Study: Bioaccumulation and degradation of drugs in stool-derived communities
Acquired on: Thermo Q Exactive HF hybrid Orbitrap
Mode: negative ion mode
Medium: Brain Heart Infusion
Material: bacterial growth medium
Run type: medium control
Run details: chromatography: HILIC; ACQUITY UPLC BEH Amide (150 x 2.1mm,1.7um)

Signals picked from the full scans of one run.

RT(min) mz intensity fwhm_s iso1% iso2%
2.74 136.891 1.3e5 4 - -
2.74 228.981 1.1e5 3 - -
2.74 243.062 1.1e5 2 - -
2.74 394.021 1.0e5 4 - -
2.74 433.157 1.0e5 5 - -
2.74 203.936 1.0e5 2 - -
2.74 183.015 9.9e4 2 - -
2.74 163.061 9.7e4 3 - -
2.75 232.931 1.4e6 9 23 -
2.75 160.061 1.2e6 2 10 -
2.75 229.937 7.7e5 7 8 28
2.75 177.040 7.7e5 3 - -
2.75 269.039 5.1e5 6 - -
2.75 233.930 4.1e5 7 - -
2.75 482.152 3.1e5 2 - -
2.75 422.016 2.1e5 3 - -
2.75 167.044 1.9e5 6 - -
2.75 369.104 1.4e5 2 - -
2.75 157.931 1.3e5 12 - -
2.75 237.007 1.1e5 3 - -
2.75 135.970 9.8e4 7 - -
2.76 290.088 1.1e6 3 15 -
2.76 632.205 3.7e5 2 - -
2.76 502.178 2.9e5 1 - -
2.76 470.152 2.7e5 2 - -
2.76 609.227 2.5e5 2 - -
2.76 229.046 2.3e5 2 - -
2.76 173.056 2.2e5 4 - -
2.76 410.016 1.8e5 6 - -
2.76 211.001 1.6e5 2 - -
2.76 460.167 1.6e5 2 - -
2.76 353.083 1.4e5 2 - -
2.76 370.079 1.3e5 3 - -
2.76 471.077 1.3e5 2 - -
2.76 201.051 1.3e5 3 - -
2.76 186.052 1.2e5 2 - -
2.76 378.104 1.2e5 2 - -
2.76 326.065 1.1e5 2 - -
2.76 275.958 9.4e4 4 - -
2.76 477.146 1.3e6 2 17 -
2.76 115.920 1.1e6 4 - -
2.76 459.045 9.4e5 2 28 -
2.76 683.226 5.3e5 2 - -
2.76 719.203 3.5e5 2 - -
2.76 497.163 3.5e5 2 - -
2.76 482.037 2.8e5 2 - -
2.76 441.034 2.7e5 2 - -
2.76 569.221 2.2e5 2 - -
2.76 150.022 2.1e5 3 - -
2.76 439.086 2.1e5 2 - -
2.76 543.169 1.8e5 2 - -
2.76 96.778 1.4e5 2 - -
2.76 259.963 1.3e5 3 - -
2.76 132.867 1.2e5 13 - -
2.76 515.173 1.1e5 2 - -
2.76 492.139 1.1e5 2 - -
2.76 96.780 9.9e4 2 - -
2.76 628.177 9.8e4 2 - -
2.76 445.073 9.4e4 2 - -
2.77 173.926 6.0e5 10 - -
2.77 129.936 2.3e5 11 - -
2.77 289.141 1.3e5 2 - -
2.77 279.033 1.2e5 4 - -
2.78 189.088 3.2e5 2 - -
2.78 167.016 1.4e5 3 - -
2.78 247.963 1.2e5 6 - -
2.78 305.969 9.5e4 6 - -
2.78 487.179 1.2e6 2 20 -
2.78 203.103 4.0e5 2 - -
2.78 340.067 2.8e5 2 - -
2.78 165.078 2.2e5 7 - -
2.78 172.088 2.2e5 2 - -
2.78 331.088 1.1e5 6 - -
2.78 181.028 1.1e5 2 - -
2.79 300.073 1.5e6 2 16 -
2.79 313.113 7.7e5 2 - -
2.79 213.049 7.7e5 2 - -
2.79 127.051 5.7e5 2 - -
2.79 245.043 4.0e5 2 - -
2.79 291.131 3.4e5 2 - -
2.79 150.093 3.0e5 2 - -
2.79 244.987 2.0e5 2 - -
2.79 171.077 2.0e5 3 - -
2.79 203.020 2.0e5 2 - -
2.79 391.056 1.8e5 2 - -
2.79 254.078 1.8e5 2 - -
2.79 146.058 1.8e5 2 - -
2.79 236.140 1.5e5 2 - -
2.79 165.003 1.5e5 7 - -
2.79 229.083 1.4e5 2 - -
2.79 351.057 1.3e5 2 - -
2.79 359.108 1.3e5 3 - -
2.79 281.037 1.1e5 2 - -
2.79 237.062 1.1e5 6 - -
2.79 452.027 1.1e5 5 - -
2.80 188.104 9.5e5 2 10 -
2.80 166.043 8.2e5 8 - -
2.80 195.102 3.5e5 4 - -
2.80 242.078 2.8e5 2 - -
2.80 331.996 2.7e5 2 - -
2.80 311.099 2.5e5 3 - -
2.80 195.039 1.4e5 3 - -
2.80 383.101 1.1e5 3 - -
2.80 201.088 9.9e4 3 - -
2.80 243.099 9.9e4 4 - -
2.80 337.078 9.2e4 3 - -
2.81 286.061 9.1e5 3 9 -
2.81 320.062 5.8e5 3 25 -
2.81 61.987 5.2e5 7 - -
2.81 375.115 4.8e5 5 - -
2.81 272.087 4.1e5 2 - -
2.81 172.022 3.5e5 2 - -
2.81 275.105 3.4e5 2 - -
2.81 247.982 3.1e5 2 - -
2.81 117.928 3.0e5 13 - -
2.81 344.110 2.8e5 2 - -
2.81 361.099 2.6e5 4 - -
2.81 244.963 2.6e5 2 - -
2.81 242.114 2.3e5 2 - -
2.81 139.014 2.1e5 9 - -
2.81 175.047 2.1e5 2 - -
2.81 191.008 2.0e5 3 - -
2.81 231.060 1.7e5 2 - -
2.81 231.867 1.5e5 5 - -
2.81 132.041 1.4e5 1 - -
2.81 191.106 1.4e5 3 - -
2.81 179.101 1.4e5 3 - -
2.81 153.000 1.3e5 3 - -
2.81 351.105 1.3e5 3 - -
2.81 277.104 1.2e5 2 - -
2.81 173.068 1.1e5 2 - -
2.81 214.048 1.0e5 2 - -
2.81 227.104 1.0e6 5 10 -
2.81 236.077 7.4e5 3 - -
2.81 234.079 3.5e5 2 - -
2.81 175.041 3.3e5 3 - -
2.81 543.136 2.4e5 3 30 -
2.81 106.047 2.1e5 2 - -
2.81 446.152 1.5e5 3 - -
2.81 302.052 1.2e5 3 - -
2.81 235.057 1.2e5 3 - -
2.81 342.044 1.1e5 2 - -
2.81 312.022 1.1e5 2 - -
2.81 206.979 1.0e5 2 - -
2.81 191.069 1.0e5 4 - -
2.81 295.093 9.6e4 2 - -
2.81 190.972 9.3e4 3 - -
2.82 63.746 1.9e5 2 - -
2.82 63.745 1.9e5 2 - -
2.82 196.976 1.9e5 2 - -
2.82 449.171 1.6e5 3 - -
2.82 228.063 1.5e5 3 - -
2.82 288.120 1.3e5 2 - -
2.82 238.075 1.0e5 3 - -
2.82 194.905 9.2e4 11 - -
2.83 138.984 1.3e6 2 - -
2.83 146.045 9.8e5 3 - -
2.83 259.057 4.9e5 3 12 -
2.83 175.024 3.4e5 2 - -
2.83 491.181 3.2e5 2 21 -
2.83 148.058 3.0e5 2 - -
2.83 94.994 2.5e5 6 - -
2.83 105.074 2.4e5 2 - -
2.83 252.018 2.4e5 3 - -
2.83 248.990 1.8e5 2 - -
2.83 114.019 1.5e5 3 - -
2.83 130.047 1.4e5 3 - -
2.83 290.111 1.3e5 2 - -
2.83 423.174 1.2e5 2 - -
2.83 90.987 1.1e5 5 - -
2.83 289.993 1.1e5 2 - -
2.83 190.017 9.2e4 2 - -
2.83 473.163 1.7e5 2 - -
2.83 217.052 1.7e5 2 - -
2.83 199.033 1.5e5 2 - -
2.83 327.040 9.9e4 2 - -
2.84 174.088 3.7e5 2 - -
2.84 209.990 1.3e5 2 - -
2.85 239.077 2.8e5 3 - -
2.85 269.123 1.9e5 3 - -
2.85 537.168 1.3e6 3 20 5
2.85 455.102 8.3e5 3 17 -
2.85 391.110 7.2e5 4 15 5
2.85 377.086 5.9e5 3 - -
2.85 277.974 3.0e5 5 - -
2.85 289.974 2.3e5 7 - -
2.85 339.093 1.9e5 2 - -
2.85 379.083 1.7e5 4 - -
2.85 335.979 1.2e5 7 - -
2.85 231.994 1.1e5 7 - -
2.85 413.092 9.6e4 4 - -
2.85 441.034 9.6e4 3 - -
2.86 263.039 3.6e5 5 - -
2.86 309.044 2.6e5 6 - -
2.86 376.086 1.5e5 2 - -
2.86 217.030 1.5e5 3 - -
2.86 504.158 1.3e5 2 - -
2.86 224.077 1.2e5 3 - -
2.86 456.022 9.8e4 5 - -
2.86 220.082 9.4e4 5 - -
